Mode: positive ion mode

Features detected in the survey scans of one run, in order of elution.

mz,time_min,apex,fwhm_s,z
275.880,10.25,4.9e0,6,-
346.295,10.26,2.9e1,4,-
154.988,10.26,2.3e1,10,-
128.954,10.27,3.5e1,13,-
100.509,10.27,3.0e1,6,-
382.269,10.27,2.8e1,4,-
100.017,10.27,1.0e1,4,-
241.874,10.28,2.4e1,3,-
182.986,10.29,3.9e1,6,-
100.515,10.29,2.4e1,5,-
259.887,10.29,8.7e0,3,-
152.990,10.29,3.0e0,4,-
130.971,10.30,9.3e1,7,-
111.522,10.30,3.8e1,15,-
130.973,10.33,7.4e1,6,-
110.520,10.33,8.7e0,3,-
100.012,10.33,8.0e0,4,-
241.892,10.33,2.8e1,4,-
101.069,10.33,1.6e1,6,-
199.992,10.33,1.3e1,4,-
186.970,10.34,9.8e1,5,-
171.989,10.34,1.7e1,5,-
144.991,10.34,1.0e1,5,-
183.999,10.34,5.1e0,4,-
141.965,10.36,6.7e1,10,-
130.969,10.37,6.0e1,3,-
113.981,10.37,2.2e1,5,-
172.977,10.37,1.9e1,8,-
113.963,10.40,3.5e1,4,-
236.934,10.40,1.3e1,4,-
158.006,10.41,2.9e1,13,-
381.265,10.42,9.8e1,8,-
186.149,10.42,4.1e0,4,-
313.927,10.43,5.1e0,3,-
112.518,10.44,2.6e1,4,-
139.989,10.45,2.2e1,6,-
159.969,10.45,2.2e1,8,-
113.967,10.46,4.2e1,12,-
184.989,10.47,5.9e1,5,-
100.512,10.47,4.7e1,11,1
143.964,10.47,3.6e1,6,-
186.967,10.48,9.8e1,3,-
145.972,10.48,1.0e1,6,-
109.520,10.49,5.1e0,5,-
169.991,10.50,1.7e1,5,-
284.901,10.50,1.4e1,4,-
208.951,10.50,6.1e0,6,-
100.509,10.51,3.5e1,9,-
128.959,10.52,3.5e1,4,-
165.981,10.53,9.1e0,5,-
144.992,10.54,1.0e1,4,-
201.011,10.54,1.5e1,6,-
117.960,10.54,6.1e0,5,-
156.974,10.55,2.6e1,3,-
184.992,10.56,6.3e1,5,-
213.136,10.57,9.3e0,3,-
129.047,10.59,8.0e0,5,-
110.020,10.60,6.2e1,10,-
111.522,10.60,4.7e1,6,-
139.988,10.63,2.7e1,4,-
143.041,10.63,5.6e0,5,-
113.017,10.64,2.0e1,3,-
158.013,10.65,2.7e1,5,-
172.993,10.65,1.8e1,4,-
102.037,10.65,9.1e0,4,-
130.966,10.65,4.5e1,6,-
139.015,10.65,1.1e1,5,-
101.070,10.67,2.4e1,3,-
144.986,10.69,7.1e0,5,-
114.019,10.71,9.7e0,4,-
141.005,10.74,2.0e1,4,-
153.989,10.74,1.3e1,6,-
520.322,10.74,5.1e0,4,-
100.513,10.75,4.2e1,14,-
172.984,10.75,2.0e1,8,-
130.971,10.76,6.0e1,5,-
156.957,10.76,8.7e0,4,-
113.967,10.77,4.4e1,14,-
110.022,10.79,7.5e1,15,-
200.003,10.80,9.1e0,2,-
112.974,10.80,7.1e0,5,-
100.010,10.81,1.1e1,9,-
112.525,10.82,2.6e1,3,-
115.969,10.82,1.2e1,3,-
259.887,10.82,3.0e0,3,-
139.991,10.83,2.6e1,3,-
102.012,10.84,7.7e0,2,-
313.923,10.87,7.1e0,4,-
182.984,10.87,4.1e1,4,-
112.522,10.88,2.2e1,4,-
169.987,10.88,1.0e1,5,-
101.077,10.90,1.8e1,6,-
159.968,10.90,1.6e1,5,-
100.510,10.92,3.6e1,8,-
101.505,10.92,6.7e0,5,-
241.893,10.93,2.7e1,5,-
141.965,10.93,7.4e1,16,-
130.969,10.93,5.1e1,8,-
111.519,10.93,4.2e1,6,-
102.001,10.93,4.1e0,3,-
